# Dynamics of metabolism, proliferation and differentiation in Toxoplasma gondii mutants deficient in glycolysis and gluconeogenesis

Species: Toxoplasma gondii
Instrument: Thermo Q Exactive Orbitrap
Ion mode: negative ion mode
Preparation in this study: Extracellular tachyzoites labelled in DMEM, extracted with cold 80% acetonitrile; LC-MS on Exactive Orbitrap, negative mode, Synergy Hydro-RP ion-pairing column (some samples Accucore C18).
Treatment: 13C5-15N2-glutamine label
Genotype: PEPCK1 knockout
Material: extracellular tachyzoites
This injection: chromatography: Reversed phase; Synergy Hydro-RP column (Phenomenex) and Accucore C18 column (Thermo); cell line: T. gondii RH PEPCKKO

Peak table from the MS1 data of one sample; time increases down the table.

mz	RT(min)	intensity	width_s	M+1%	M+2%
694.957	15.90	3.3e5	24	20	-
321.174	15.90	2.2e5	15	-	-
705.517	15.90	1.7e5	11	-	-
167.836	15.90	1.6e5	8	-	-
724.427	15.90	1.4e5	1	-	-
419.283	15.90	1.4e5	3	-	-
631.311	15.90	1.3e5	2	-	-
831.660	15.90	1.2e5	4	-	-
745.557	15.90	1.1e5	3	-	-
510.276	15.90	1.1e5	3	-	-
787.525	15.90	1.0e5	4	-	-
181.086	15.90	9.7e4	10	-	-
786.481	15.90	8.1e4	4	-	-
609.329	15.90	7.3e4	2	-	-
330.980	15.90	6.6e4	5	-	-
516.320	15.90	6.2e4	2	-	-
123.008	15.91	1.4e5	11	-	-
215.092	15.91	9.6e4	18	-	-
719.535	15.91	8.0e4	6	-	-
834.616	15.91	7.1e4	5	-	-
922.610	15.91	6.8e4	3	-	-
213.076	15.91	1.5e5	1	-	-
160.934	15.91	1.3e5	22	-	-
213.015	15.91	1.1e5	4	-	-
142.981	15.91	9.0e4	2	-	-
186.113	15.91	8.9e4	2	-	-
134.048	15.91	8.7e4	4	-	-
447.256	15.91	8.5e4	2	-	-
257.176	15.91	8.1e4	2	-	-
138.012	15.91	7.8e4	1	-	-
243.124	15.91	6.5e4	2	-	-
275.168	15.92	6.7e4	1	-	-
619.328	15.92	1.5e5	8	-	-
513.323	15.92	1.2e5	2	-	-
624.954	15.92	1.1e5	9	-	-
197.026	15.92	8.8e4	4	-	-
906.472	15.92	6.6e4	2	-	-
515.317	15.93	1.2e5	9	-	-
170.089	15.93	7.7e4	10	-	-
446.895	15.93	7.1e4	6	-	-
387.115	15.93	7.0e4	3	-	-
133.922	15.93	6.9e4	2	-	-
994.938	15.93	6.7e4	3	-	-
158.900	15.93	6.6e4	5	-	-
454.927	15.93	6.5e4	3	-	-
690.605	15.93	6.0e4	3	-	-
689.496	15.94	3.2e5	16	-	-
119.946	15.94	1.1e5	5	-	-
432.195	15.94	1.1e5	3	-	-
225.149	15.94	6.9e4	2	-	-
858.622	15.94	6.6e4	3	-	-
776.481	15.94	6.4e4	10	-	-
119.923	15.94	6.0e4	5	-	-
747.519	15.94	2.0e5	14	57	-
803.437	15.94	1.8e5	5	-	-
113.988	15.94	1.1e5	1	-	-
856.607	15.94	1.0e5	2	-	-
215.032	15.94	8.4e4	3	-	-
118.926	15.94	3.4e5	36	-	-
667.063	15.94	2.7e5	13	31	-
830.592	15.94	2.3e5	14	-	-
816.449	15.94	1.7e5	9	45	-
139.002	15.94	1.3e5	2	-	-
570.289	15.94	1.2e5	4	-	-
101.023	15.94	1.1e5	2	-	-
101.980	15.94	9.8e4	3	-	-
128.034	15.94	9.5e4	2	-	-
829.455	15.94	8.2e4	1	85	-
779.563	15.94	7.7e4	2	-	-
731.631	15.94	7.5e4	2	-	-
718.476	15.94	7.1e4	6	-	-
819.596	15.94	6.6e4	2	-	-
693.470	15.94	6.5e4	4	-	-
298.247	15.94	6.5e4	1	-	-
859.690	15.95	2.1e5	16	74	-
215.009	15.95	9.0e4	2	-	-
523.288	15.95	6.8e4	2	-	-
141.091	15.96	1.3e5	6	-	-
243.124	15.96	6.1e4	3	-	-
670.415	15.96	9.6e4	1	-	-
184.014	15.96	8.0e4	2	-	-
620.330	15.96	7.2e4	4	-	-
196.024	15.96	6.7e4	4	-	-
769.511	15.97	1.2e5	8	-	-
572.292	15.97	1.1e5	2	-	-
818.593	15.97	1.2e5	2	-	-
283.264	15.97	1.0e5	4	-	-
787.485	15.97	8.5e4	12	77	-
112.998	15.98	7.5e4	6	-	-
806.587	15.98	7.1e4	2	-	-
839.487	15.98	6.7e4	3	-	-
138.012	15.98	6.0e4	2	-	-
315.254	15.99	7.2e4	4	-	-
215.165	15.99	7.1e4	2	-	-
842.972	15.99	7.0e4	2	-	-
129.018	15.99	3.3e5	11	-	-
134.048	15.99	8.1e4	2	-	-
141.923	15.99	7.9e4	3	-	-
513.162	15.99	7.1e4	3	-	-
205.050	15.99	6.5e4	10	-	-
447.256	15.99	6.4e4	2	-	-
329.153	15.99	6.2e4	3	-	-
229.071	16.00	9.9e4	3	-	-
185.045	16.00	7.1e4	6	-	-
158.081	16.00	1.2e5	3	-	-
644.447	16.01	1.3e5	4	-	-
224.803	16.01	1.3e5	3	-	-
227.082	16.01	9.1e4	3	-	-
216.853	16.01	7.9e4	4	-	-
381.265	16.01	6.2e4	5	-	-
173.045	16.01	6.0e4	2	-	-
284.114	16.01	6.0e4	7	-	-
194.082	16.02	1.1e5	3	-	-
609.428	16.02	1.1e5	3	-	-
795.955	16.02	1.0e5	2	-	-
359.223	16.02	8.7e4	2	-	-
251.148	16.02	8.3e4	3	-	-
315.170	16.02	7.6e4	5	-	-
576.359	16.02	7.5e4	2	-	-
225.149	16.02	7.3e4	2	-	-
662.477	16.02	1.8e5	26	-	-
643.444	16.02	3.1e5	3	-	-
521.334	16.02	2.1e5	3	-	-
666.417	16.02	1.6e5	1	-	-
617.376	16.02	1.5e5	2	-	-
673.429	16.02	1.5e5	3	-	-
810.528	16.02	1.4e5	3	-	-
511.305	16.02	1.3e5	3	-	-
805.579	16.02	1.3e5	3	27	-
198.896	16.02	1.3e5	1	-	-
456.333	16.02	1.2e5	2	-	-
138.859	16.02	1.2e5	5	-	-
432.195	16.02	1.1e5	3	-	-
381.232	16.02	1.0e5	9	-	-
570.288	16.02	9.4e4	3	-	-
486.155	16.02	9.3e4	2	-	-
451.087	16.02	8.8e4	4	-	-
640.383	16.02	8.8e4	1	-	-
775.485	16.02	8.4e4	1	-	-
800.498	16.02	7.9e4	2	-	-
705.384	16.02	7.5e4	3	-	-
166.050	16.02	6.9e4	1	-	-
259.153	16.02	6.8e4	2	-	-
341.196	16.02	6.7e4	2	-	-
690.604	16.02	6.6e4	3	-	-
377.086	16.02	6.3e4	2	-	-
191.007	16.02	6.1e4	2	-	-
370.243	16.03	1.2e5	4	-	-
283.137	16.03	9.3e4	3	-	-
670.414	16.03	9.3e4	2	-	-
201.149	16.03	7.6e4	3	-	-
191.034	16.03	6.7e4	3	-	-
731.631	16.03	6.2e4	2	-	-
361.998	16.03	6.0e4	5	-	-
831.595	16.03	1.4e5	4	-	-
600.324	16.03	1.3e5	13	-	-
624.348	16.03	8.0e4	2	-	-
446.895	16.03	7.2e4	2	-	-
174.084	16.04	9.4e4	8	-	-
195.066	16.05	1.2e5	1	-	-
119.946	16.05	1.1e5	4	-	-
146.921	16.05	8.0e4	4	-	-
419.171	16.05	7.9e4	5	-	-
275.169	16.05	7.0e4	2	-	-
381.275	16.05	6.8e4	1	-	-
564.344	16.05	6.5e4	2	-	-
857.611	16.05	6.1e4	2	-	-
182.009	16.05	6.0e4	5	-	-
417.287	16.06	1.7e5	3	-	-
796.512	16.06	1.2e5	5	-	-
863.565	16.06	1.0e5	6	-	-
170.089	16.06	7.9e4	2	-	-
746.505	16.06	6.2e4	2	-	-
859.690	16.06	2.7e5	5	-	-
656.576	16.06	1.2e5	3	-	-
847.646	16.06	1.1e5	5	-	-
769.512	16.06	1.1e5	2	-	-
213.076	16.06	1.0e5	3	-	-
921.607	16.06	9.7e4	1	-	-
719.534	16.06	9.5e4	3	-	-
609.329	16.06	8.3e4	2	-	-
249.149	16.06	8.3e4	3	-	-
658.439	16.06	6.7e4	2	-	-
430.974	16.06	6.7e4	4	-	-
144.991	16.06	6.3e4	3	-	-
146.965	16.06	2.1e5	5	-	-
572.328	16.06	9.2e4	3	-	-
229.108	16.06	6.7e4	5	-	-
229.071	16.08	9.6e4	1	-	-
153.018	16.08	8.4e4	1	-	-
163.003	16.08	9.9e4	5	-	-
215.009	16.08	9.3e4	2	-	-
396.185	16.08	7.6e4	3	-	-
241.108	16.08	6.7e4	2	-	-
112.998	16.08	6.0e4	2	-	-
215.092	16.09	9.7e4	2	-	-
849.658	16.09	7.9e4	4	-	-
725.427	16.09	7.4e4	1	-	-
994.937	16.09	6.5e4	4	-	-
213.113	16.09	1.3e5	8	-	-
